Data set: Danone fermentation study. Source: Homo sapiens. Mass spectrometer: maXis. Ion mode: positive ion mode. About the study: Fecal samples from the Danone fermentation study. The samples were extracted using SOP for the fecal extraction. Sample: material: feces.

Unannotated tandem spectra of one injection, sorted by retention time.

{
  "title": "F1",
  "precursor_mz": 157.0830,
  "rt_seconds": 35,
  "moz": [83.050,84.082,85.025,96.999,97.068,100.076,112.087,115.963,125.002,132.959,133.036,133.992,137.988,138.055,139.979,144.033,150.988,155.069,157.085],
  "rel": [521,571,695,571,819,496,745,645,844,745,1737,695,670,943,471,595,794,645,10000]
}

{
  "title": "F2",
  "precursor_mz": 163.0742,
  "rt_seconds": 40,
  "moz": [81.068,83.086,101.058,105.033,115.080,119.979,127.070,131.052,138.034,139.009,139.042,148.036,150.037,163.075],
  "rel": [925,693,781,1792,1069,781,520,809,665,607,838,809,1011,10000]
}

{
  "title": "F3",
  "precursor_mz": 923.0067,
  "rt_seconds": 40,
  "moz": [229.926,245.937,247.935,250.913,319.934,321.932,322.932,339.937,433.956,453.952,454.939,545.962,563.967,565.963,566.945,657.970,675.978,677.979,678.989,783.752,789.993,923.016],
  "rel": [876,1630,2589,1227,1031,2681,557,474,577,1269,454,1135,464,1877,454,474,753,2784,660,505,5827,10000]
}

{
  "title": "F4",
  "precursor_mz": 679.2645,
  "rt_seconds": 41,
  "moz": [143.073,241.125,337.064,337.109,338.113,343.146,357.129,365.136,366.135,371.015,382.065,383.147,386.069,419.218,452.170,460.074,499.014,587.007,617.207,622.115,623.324,640.103],
  "rel": [887,368,1310,4338,914,368,314,10000,2632,327,341,327,382,464,450,355,341,341,327,341,423,341]
}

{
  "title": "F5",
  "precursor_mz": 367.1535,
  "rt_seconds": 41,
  "moz": [127.036,145.088,156.083,158.079,159.104,182.066,189.010,202.087,213.125,220.100,225.055,229.092,233.077,247.049,247.105,305.156,309.155,314.375,365.089,365.136,365.239,367.148],
  "rel": [444,352,339,483,470,444,431,352,496,535,392,352,692,431,418,418,444,418,1110,10000,848,1566]
}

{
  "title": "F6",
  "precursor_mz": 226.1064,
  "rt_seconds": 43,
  "moz": [82.064,84.042,97.103,105.031,121.956,126.054,127.033,129.058,145.958,148.988,152.067,163.125,195.016,201.971,207.115,209.085,209.107,210.125,211.052,212.100,213.143,226.107],
  "rel": [361,581,641,982,481,1283,762,662,421,561,782,461,681,441,1743,561,421,421,421,561,541,10000]
}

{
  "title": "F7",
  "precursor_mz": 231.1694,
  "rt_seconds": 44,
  "moz": [82.983,86.096,87.102,101.062,119.080,130.084,145.044,151.039,159.054,172.114,183.008,186.150,204.961,210.125,212.089,214.113,214.144,215.066,218.072,223.055,229.106,231.169],
  "rel": [467,10000,692,411,355,430,467,355,542,355,392,411,505,486,355,523,505,449,486,392,430,4692]
}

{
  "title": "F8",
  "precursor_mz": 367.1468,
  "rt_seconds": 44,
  "moz": [130.055,130.980,157.099,170.013,184.077,202.096,205.042,207.026,229.096,233.079,234.072,247.107,285.133,305.107,314.887,331.079,332.119,364.958,365.096,365.135,365.402,367.148],
  "rel": [422,393,349,320,349,320,320,335,684,1514,393,437,539,422,393,378,349,378,364,10000,495,1484]
}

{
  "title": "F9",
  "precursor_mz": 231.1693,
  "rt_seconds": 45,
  "moz": [84.080,86.096,105.033,118.083,125.022,129.099,144.993,161.012,175.145,178.996,184.064,185.128,197.008,200.084,214.116,215.021,215.084,215.946,218.076,231.170],
  "rel": [368,10000,1473,1318,426,1570,368,349,330,504,620,814,1279,465,640,330,388,349,601,5503]
}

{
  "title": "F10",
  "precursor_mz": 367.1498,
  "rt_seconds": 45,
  "moz": [134.011,136.082,152.058,163.074,168.082,175.113,182.062,184.075,195.108,206.083,226.080,230.081,231.084,233.080,286.108,324.015,332.109,332.133,352.142,365.042,365.136,367.151],
  "rel": [506,545,662,817,759,525,564,506,545,584,584,895,584,1109,545,506,778,856,506,623,10000,2588]
}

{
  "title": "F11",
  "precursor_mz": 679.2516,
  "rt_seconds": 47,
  "moz": [143.069,147.113,149.058,214.027,230.066,285.054,288.964,310.341,337.105,338.110,365.136,366.135,368.973,369.118,384.095,416.025,456.957,484.024,487.316,496.147,543.593,551.133],
  "rel": [258,246,269,269,246,526,291,325,3347,1781,10000,1511,358,291,280,336,258,414,313,258,358,258]
}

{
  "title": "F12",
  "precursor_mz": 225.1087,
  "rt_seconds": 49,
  "moz": [83.051,83.979,90.943,117.986,126.052,127.116,132.089,139.090,144.070,148.039,150.091,152.034,156.970,185.075,190.965,191.034,195.035,203.011,203.026,221.031,225.108],
  "rel": [530,657,530,985,1187,959,505,682,657,783,404,606,429,429,505,833,808,429,707,757,10000]
}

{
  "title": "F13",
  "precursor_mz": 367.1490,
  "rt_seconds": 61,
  "moz": [143.104,144.080,145.085,156.100,182.065,183.099,188.072,193.087,198.100,208.060,229.093,230.076,239.142,266.081,272.107,284.069,284.097,305.056,350.135,364.947,365.135,367.149],
  "rel": [561,436,389,561,389,1262,389,421,436,467,903,795,592,389,576,389,389,608,1090,452,10000,1371]
}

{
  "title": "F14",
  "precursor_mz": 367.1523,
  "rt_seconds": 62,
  "moz": [109.026,128.063,130.065,156.081,157.084,168.072,170.061,179.082,183.102,189.072,211.085,221.086,230.076,243.031,247.103,248.895,254.085,266.085,332.115,350.129,365.073,365.137],
  "rel": [525,440,411,638,468,482,596,468,865,341,341,411,397,525,1461,411,681,567,582,809,397,10000]
}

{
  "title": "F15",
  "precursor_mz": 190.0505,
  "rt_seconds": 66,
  "moz": [83.046,116.049,121.965,125.987,128.051,130.031,133.047,136.078,144.980,154.934,162.059,164.936,167.975,168.963,171.096,172.038,185.005,190.048],
  "rel": [854,456,656,541,1140,513,1025,627,541,741,684,684,541,541,484,712,712,10000]
}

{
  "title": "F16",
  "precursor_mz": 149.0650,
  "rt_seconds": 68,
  "moz": [77.041,88.009,105.033,113.960],
  "rel": [1424,583,10000,971]
}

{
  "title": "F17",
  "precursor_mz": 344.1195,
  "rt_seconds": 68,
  "moz": [105.033,106.038,116.070,144.002,151.003,163.074,164.079,180.008,183.099,184.043,200.073,200.848,225.052,237.061,238.058,280.099,283.025,300.090,309.077,309.107,320.074,326.102],
  "rel": [1053,275,355,286,309,10000,1591,332,778,286,309,263,412,1567,435,298,275,366,366,286,286,366]
}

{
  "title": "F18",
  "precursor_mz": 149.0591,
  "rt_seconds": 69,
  "moz": [77.038,91.054,95.050,103.040,105.032,120.023,122.060,130.087,149.059],
  "rel": [209,266,161,233,1796,177,177,177,10000]
}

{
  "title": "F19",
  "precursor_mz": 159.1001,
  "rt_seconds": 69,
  "moz": [81.069,97.060,107.996,114.970,120.050,123.082,124.969,124.999,131.974,134.985,141.091,141.951,143.111,146.962],
  "rel": [1486,1089,1221,792,891,1254,924,990,858,1155,10000,858,1254,759]
}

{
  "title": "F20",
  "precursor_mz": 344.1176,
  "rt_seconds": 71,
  "moz": [105.032,106.037,130.083,143.081,163.041,163.076,164.078,175.076,176.112,184.033,205.083,208.050,217.076,221.107,237.057,257.094,273.253,279.142,291.188,295.037,296.106,326.111],
  "rel": [2556,312,384,300,288,10000,720,384,432,384,420,408,360,288,2053,348,324,528,300,360,468,792]
}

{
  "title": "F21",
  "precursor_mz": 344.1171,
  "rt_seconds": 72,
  "moz": [91.055,105.034,106.023,115.041,143.107,163.075,164.080,193.034,205.004,205.089,207.014,207.104,208.052,208.104,221.061,236.997,237.060,238.061,288.146,298.018,299.061,326.103],
  "rel": [430,1561,304,283,293,10000,839,367,304,566,335,378,325,325,493,314,2903,430,314,335,304,576]
}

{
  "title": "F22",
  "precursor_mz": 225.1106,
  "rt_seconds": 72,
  "moz": [84.043,105.024,105.066,123.062,131.060,139.037,139.113,154.947,159.970,166.095,176.989,177.982,179.003,190.947,204.058,207.137,208.034,208.115,209.112,209.953,212.985,225.109],
  "rel": [875,606,1077,875,1179,707,842,1010,1818,707,842,539,875,875,673,842,842,2087,943,1179,673,10000]
}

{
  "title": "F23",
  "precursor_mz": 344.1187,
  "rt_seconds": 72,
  "moz": [105.034,144.044,157.006,163.076,164.082,179.016,181.085,185.053,189.053,203.003,205.086,207.114,220.050,221.058,225.059,230.935,237.057,238.055,275.022,290.115,326.107,327.110],
  "rel": [2417,272,316,10000,483,457,272,308,448,316,694,281,290,360,281,246,3147,738,439,369,2162,492]
}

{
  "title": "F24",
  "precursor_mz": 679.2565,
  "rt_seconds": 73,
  "moz": [143.060,190.048,203.097,223.062,224.917,305.085,333.838,337.102,338.112,339.112,344.124,365.137,366.139,455.660,471.538,490.539,502.254,506.075,515.010,522.915,585.999,670.710],
  "rel": [380,413,512,347,347,562,446,7554,1107,529,380,10000,1124,364,364,529,529,347,463,562,380,397]
}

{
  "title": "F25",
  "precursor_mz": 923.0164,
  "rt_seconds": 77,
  "moz": [185.947,229.925,247.932,250.914,258.959,299.932,319.934,320.917,321.931,341.942,453.947,454.929,543.957,545.951,565.960,566.952,657.961,677.972,678.964,789.989,790.996,923.004],
  "rel": [598,732,2104,412,421,455,648,421,1473,455,673,858,522,589,1465,446,732,4285,1313,5116,766,10000]
}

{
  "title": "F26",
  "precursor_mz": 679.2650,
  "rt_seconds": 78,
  "moz": [203.097,221.101,230.950,279.141,316.830,337.103,338.103,365.088,365.135,365.191,366.133,391.998,420.796,456.931,457.216,513.492,516.443,526.930,535.741,590.053,602.036,608.541],
  "rel": [270,540,327,462,237,2939,653,349,10000,394,2274,237,304,259,270,304,349,282,304,394,360,394]
}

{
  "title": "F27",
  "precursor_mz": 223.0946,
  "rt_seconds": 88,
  "moz": [84.959,89.057,97.094,99.045,105.031,118.082,137.964,141.962,163.000,177.032,177.958,188.972,190.125,190.959,194.053,198.961,204.075,207.151,216.969,223.097],
  "rel": [940,912,854,513,798,769,741,570,741,769,883,741,826,513,912,656,769,769,627,10000]
}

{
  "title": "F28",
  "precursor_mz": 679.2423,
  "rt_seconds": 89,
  "moz": [143.118,168.032,207.948,232.200,246.967,337.104,338.107,339.116,355.409,363.888,365.088,365.136,366.135,366.188,367.146,445.020,454.969,579.073,616.289,619.974,631.973,635.101],
  "rel": [285,316,255,326,326,5713,1649,285,265,336,988,10000,2271,255,428,326,285,275,244,244,255,397]
}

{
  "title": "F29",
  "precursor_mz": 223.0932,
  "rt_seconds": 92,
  "moz": [84.960,97.966,113.962,133.066,163.936,177.052,177.133,188.140,195.024,205.089,206.094,211.004,215.027,223.093],
  "rel": [314,424,498,369,461,314,554,388,517,1273,369,554,554,10000]
}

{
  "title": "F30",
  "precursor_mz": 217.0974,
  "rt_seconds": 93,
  "moz": [99.039,105.032,133.037,141.094,143.076,144.055,144.082,145.086,149.018,160.994,171.095,178.998,183.067,183.102,188.919,195.013,195.049,200.137,204.054,207.053,209.074,217.101],
  "rel": [444,1467,563,614,410,887,10000,3242,478,819,990,597,512,1826,495,529,1092,580,2014,529,478,6416]
}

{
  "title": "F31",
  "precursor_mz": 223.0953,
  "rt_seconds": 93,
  "moz": [84.066,105.035,121.015,123.085,134.061,136.164,153.052,166.102,174.096,182.184,196.032,198.020,198.972,211.069,213.055,218.954,221.063,223.097],
  "rel": [972,1285,815,815,847,627,721,909,878,690,659,847,941,941,972,502,1379,10000]
}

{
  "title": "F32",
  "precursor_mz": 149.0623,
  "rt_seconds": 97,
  "moz": [95.048,105.015,105.034,129.993,131.981,149.060],
  "rel": [139,185,1289,170,147,10000]
}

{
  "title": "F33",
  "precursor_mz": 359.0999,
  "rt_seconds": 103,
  "moz": [105.033,106.039,155.034,163.075,177.049,181.049,185.078,199.007,210.090,211.073,217.042,235.052,240.117,243.058,277.061,278.099,291.048,298.155,301.038,317.093,330.040,359.102],
  "rel": [1181,520,378,10000,394,1826,378,346,346,630,551,709,346,504,425,583,378,362,362,362,394,898]
}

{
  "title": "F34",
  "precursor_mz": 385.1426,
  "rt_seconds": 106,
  "moz": [179.018,181.086,191.094,194.039,195.046,195.105,196.055,205.088,206.081,221.103,222.027,222.116,225.059,227.072,237.059,238.065,239.061,314.111,326.067,326.107,328.101,385.146],
  "rel": [627,6323,1033,3899,1328,984,2079,676,1340,1328,640,1919,3149,2251,10000,2534,652,3137,726,3137,615,6777]
}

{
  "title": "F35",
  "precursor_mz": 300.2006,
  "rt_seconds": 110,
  "moz": [89.059,105.037,133.082,137.059,143.106,145.067,166.003,171.043,177.113,182.096,187.007,192.107,203.071,212.002,221.138,238.162,243.215,263.060,283.175,284.181,285.185,288.036],
  "rel": [2698,548,1448,1666,789,811,592,504,3618,504,746,504,570,636,570,768,592,702,10000,1600,724,570]
}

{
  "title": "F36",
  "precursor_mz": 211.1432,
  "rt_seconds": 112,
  "moz": [81.025,86.068,99.046,105.035,109.079,113.061,122.079,142.049,148.114,149.030,149.059,150.065,150.090,165.145,166.138,168.103,187.027,193.135,194.131,205.036,207.069,211.144],
  "rel": [645,721,799,980,593,593,593,721,567,696,1340,464,1495,696,490,567,515,2629,1779,721,593,10000]
}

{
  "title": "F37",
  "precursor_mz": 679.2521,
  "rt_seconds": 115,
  "moz": [115.838,143.074,145.042,149.063,154.062,164.069,197.011,217.017,308.193,337.030,337.104,338.107,339.109,365.135,366.143,368.131,436.118,484.926,517.899,545.984,561.663,620.610],
  "rel": [388,437,249,388,249,268,288,278,308,328,6411,1481,735,10000,2186,318,308,318,318,258,278,368]
}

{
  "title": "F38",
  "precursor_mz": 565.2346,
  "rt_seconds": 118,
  "moz": [96.921,116.059,145.063,197.100,215.075,251.125,252.120,277.024,291.107,313.063,316.005,319.159,337.106,339.839,342.255,343.860,344.039,348.033,365.133,366.133,407.055,463.043],
  "rel": [432,471,727,491,452,10000,530,530,471,452,570,609,2651,530,471,629,648,746,1376,923,452,746]
}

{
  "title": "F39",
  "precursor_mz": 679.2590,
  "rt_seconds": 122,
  "moz": [239.101,241.987,254.081,322.939,337.106,338.107,339.107,365.075,365.136,366.138,367.151,433.116,440.167,456.145,459.150,465.127,475.407,480.502,502.170,571.158,611.065,643.501],
  "rel": [417,228,237,266,6128,1479,417,351,10000,2551,626,285,436,256,285,380,237,247,256,304,247,247]
}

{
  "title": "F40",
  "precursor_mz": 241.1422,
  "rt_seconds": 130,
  "moz": [97.105,111.081,120.050,123.043,125.065,129.091,134.093,139.086,144.998,150.088,166.126,178.951,196.915,198.964,210.064,219.190,223.956,224.171,225.154,235.096,241.140],
  "rel": [428,321,750,571,500,357,428,482,661,393,625,482,286,393,500,428,357,411,339,446,10000]
}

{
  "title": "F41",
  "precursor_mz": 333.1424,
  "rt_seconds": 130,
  "moz": [82.051,105.034,135.911,147.062,148.909,149.060,150.066,157.131,161.058,185.077,230.084,246.120,266.064,271.020,287.143,288.129,297.119,309.992,314.191,331.161,331.214,333.146],
  "rel": [188,1046,207,237,188,10000,1277,207,213,231,237,207,201,182,274,298,207,195,195,188,188,626]
}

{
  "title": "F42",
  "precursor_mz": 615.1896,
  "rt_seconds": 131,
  "moz": [163.034,175.081,181.097,204.055,227.090,274.138,301.075,307.096,319.135,332.144,337.039,337.103,338.104,339.117,339.140,379.208,386.152,470.120,534.671,584.122,612.269,613.261],
  "rel": [206,214,238,238,238,206,1587,238,302,286,325,10000,1326,659,444,246,325,222,278,294,254,532]
}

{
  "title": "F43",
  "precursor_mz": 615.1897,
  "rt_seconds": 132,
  "moz": [105.035,257.108,267.324,268.160,279.082,290.117,301.072,302.076,337.044,337.104,338.066,338.109,339.112,373.936,457.184,506.307,520.644,521.193,530.630,580.213,612.327,613.234],
  "rel": [123,146,146,131,123,204,2191,262,219,10000,123,1591,323,119,142,116,139,116,127,123,116,166]
}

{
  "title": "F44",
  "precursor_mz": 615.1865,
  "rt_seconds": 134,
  "moz": [165.053,171.122,221.024,231.100,256.013,275.111,301.073,302.083,314.095,335.157,337.106,338.108,339.112,339.179,345.081,365.140,383.065,458.694,518.136,564.013,612.224,613.271],
  "rel": [197,209,222,172,172,197,1343,179,179,259,10000,2937,357,179,203,179,166,197,289,197,209,320]
}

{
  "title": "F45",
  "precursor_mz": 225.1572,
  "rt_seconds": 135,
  "moz": [86.072,97.066,119.084,123.063,129.992,130.069,141.958,147.041,152.083,153.081,157.055,163.069,165.081,168.076,185.981,190.016,193.053,207.149,208.066,211.149,217.126,225.159],
  "rel": [298,663,284,338,298,271,338,338,528,352,460,338,311,555,325,352,365,4465,298,298,528,10000]
}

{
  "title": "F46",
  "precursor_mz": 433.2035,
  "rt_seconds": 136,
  "moz": [149.063,161.983,162.057,167.882,173.093,189.096,208.005,248.070,256.891,269.050,273.140,285.071,303.087,311.893,317.060,337.120,338.966,347.023,347.832,417.199,431.215,433.205],
  "rel": [1002,581,521,561,561,581,581,842,581,662,561,561,601,561,541,681,581,742,641,1082,942,10000]
}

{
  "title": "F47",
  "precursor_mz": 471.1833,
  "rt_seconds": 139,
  "moz": [136.037,181.048,201.031,225.100,234.087,234.122,271.091,272.079,278.011,280.048,281.129,302.155,310.139,337.108,428.940,452.137,468.262,468.679,469.151,469.189,469.244,471.185],
  "rel": [694,646,765,814,861,718,646,885,742,670,718,1124,909,1100,765,718,742,837,885,861,765,10000]
}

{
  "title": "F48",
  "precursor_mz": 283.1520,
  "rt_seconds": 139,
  "moz": [86.098,110.873,111.073,114.102,120.081,136.078,141.969,153.091,155.089,156.089,172.059,179.109,209.081,213.067,223.092,251.136,256.129,265.138,266.142,275.093,281.135,283.152],
  "rel": [489,382,382,398,382,826,428,382,443,489,718,413,398,382,428,474,413,1636,581,398,1101,10000]
}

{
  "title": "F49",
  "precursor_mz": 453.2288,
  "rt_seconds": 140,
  "moz": [94.074,121.066,145.076,201.121,208.058,240.139,245.045,276.144,283.154,286.131,299.118,310.149,316.096,345.110,384.785,389.052,392.227,417.963,422.811,435.221,436.229,453.232],
  "rel": [469,503,553,469,469,637,452,469,653,503,486,503,536,469,553,519,469,687,452,1172,704,10000]
}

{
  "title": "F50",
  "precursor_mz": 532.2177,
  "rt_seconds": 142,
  "moz": [143.033,175.074,187.788,217.117,254.081,255.090,263.069,264.078,275.098,282.086,297.127,298.119,309.075,325.109,326.086,421.104,473.063,473.146,474.149,518.168,529.668,532.215],
  "rel": [515,399,373,408,381,364,417,426,559,408,417,346,479,577,417,390,417,7383,1428,506,390,10000]
}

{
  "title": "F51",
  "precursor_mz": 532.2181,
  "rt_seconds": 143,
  "moz": [209.034,232.074,261.075,265.088,265.113,267.070,273.024,283.155,297.109,299.095,311.093,326.074,337.106,400.110,414.132,428.139,466.071,467.236,473.147,474.149,530.259,532.218],
  "rel": [380,466,662,597,434,412,380,445,488,597,586,390,911,401,401,456,390,390,6865,1887,456,10000]
}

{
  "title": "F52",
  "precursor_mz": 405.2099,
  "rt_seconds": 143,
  "moz": [97.065,105.032,112.992,163.082,179.082,191.083,198.083,199.049,221.169,237.103,262.073,279.044,293.997,309.978,347.167,348.167,371.124,376.181,380.137,389.093,403.215,405.210],
  "rel": [663,711,806,1090,735,758,735,687,687,806,782,758,735,687,3958,2417,924,711,948,1019,782,10000]
}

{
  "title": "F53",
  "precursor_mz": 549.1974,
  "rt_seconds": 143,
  "moz": [74.953,101.081,128.059,233.079,249.066,251.127,291.083,332.068,337.105,338.105,352.113,365.136,392.121,427.000,438.177,460.177,499.003,526.065,526.495,530.511,544.046,549.199],
  "rel": [786,1108,693,1755,739,716,786,808,10000,1339,993,1339,1224,970,947,716,831,831,947,878,808,2194]
}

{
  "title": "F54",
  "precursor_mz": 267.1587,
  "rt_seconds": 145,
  "moz": [94.074,108.076,119.077,121.102,125.059,132.081,163.038,167.037,176.034,181.055,182.067,197.013,202.034,202.760,214.946,221.080,239.044,246.052,248.090,248.129,249.157,267.156],
  "rel": [721,688,721,1968,885,787,721,918,820,1147,885,1803,754,984,820,787,754,1147,754,787,754,10000]
}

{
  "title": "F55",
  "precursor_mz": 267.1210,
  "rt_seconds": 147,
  "moz": [79.054,81.035,93.068,95.086,129.054,141.086,145.105,151.914,171.114,179.004,180.100,187.089,201.042,207.096,208.099,213.022,232.120,233.860,249.059,249.144,264.055,267.120],
  "rel": [97,150,115,104,87,143,104,125,87,90,94,139,129,132,97,90,125,108,101,268,101,10000]
}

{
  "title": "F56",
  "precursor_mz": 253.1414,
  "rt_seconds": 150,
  "moz": [89.060,107.070,133.098,151.040,154.937,160.040,167.030,171.117,175.106,181.041,211.179,213.086,221.092,226.107,231.138,234.105,235.117,239.056,239.100,242.077,245.074,253.140],
  "rel": [782,944,755,674,647,997,836,674,889,916,1321,755,728,1240,889,701,1078,997,1159,944,782,10000]
}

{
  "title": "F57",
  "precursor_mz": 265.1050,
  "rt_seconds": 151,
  "moz": [105.034,115.061,117.005,138.959,138.999,159.081,167.064,176.028,181.121,193.117,194.070,204.050,205.051,207.100,209.101,215.026,229.131,234.094,247.185,249.114,256.086,265.107],
  "rel": [747,489,661,345,417,402,374,402,345,374,374,747,431,5620,316,359,345,431,359,718,359,10000]
}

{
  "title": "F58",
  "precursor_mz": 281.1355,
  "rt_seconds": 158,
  "moz": [86.097,93.071,102.091,136.932,139.036,143.094,152.043,152.146,163.110,165.083,167.062,200.075,218.121,219.058,227.050,247.151,251.126,261.026,262.145,263.093,264.161,281.138],
  "rel": [565,510,638,619,820,583,528,583,547,565,510,601,783,692,528,528,911,838,1384,601,874,10000]
}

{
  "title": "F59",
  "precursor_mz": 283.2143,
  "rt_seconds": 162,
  "moz": [112.086,113.089,123.043,126.036,156.012,165.091,182.123,197.011,206.075,210.151,215.020,218.794,225.103,243.079,251.122,253.135,258.917,262.087,265.153,265.196,267.164,283.214],
  "rel": [5332,1104,4102,1136,915,947,1167,1072,947,978,1420,1041,1104,915,2871,1072,1199,1420,915,1072,978,10000]
}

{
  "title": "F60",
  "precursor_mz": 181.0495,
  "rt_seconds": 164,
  "moz": [82.041,93.071,97.066,100.943,111.049,120.043,123.052,124.045,125.066,125.095,137.024,141.958,148.989,152.011,153.057,157.971,158.973,168.071,171.062,175.044,175.978,181.050],
  "rel": [279,248,320,248,382,279,258,300,382,331,403,351,279,279,1354,454,258,713,1043,382,331,10000]
}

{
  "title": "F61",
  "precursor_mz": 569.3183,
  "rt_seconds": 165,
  "moz": [115.074,175.119,191.071,205.079,239.091,249.115,250.118,267.126,267.166,283.146,309.042,321.092,337.114,339.115,357.059,424.166,433.159,473.112,517.269,561.734,567.229,569.312],
  "rel": [338,327,573,317,307,1370,358,736,603,388,358,378,726,501,481,317,399,317,348,317,378,10000]
}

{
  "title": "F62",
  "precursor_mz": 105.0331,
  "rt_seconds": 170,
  "moz": [77.039,95.050,96.054,105.034],
  "rel": [1112,1145,262,10000]
}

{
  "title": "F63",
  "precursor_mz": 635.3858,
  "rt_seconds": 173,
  "moz": [89.059,90.069,123.042,133.085,177.112,221.137,224.045,257.115,265.166,278.130,291.122,309.195,321.071,321.133,337.105,365.137,433.116,443.102,632.330,633.236,633.334,635.394],
  "rel": [5337,1537,1510,6279,4824,2534,970,1186,1321,970,2479,1024,1024,1779,2048,2238,1321,1024,997,1024,1240,10000]
}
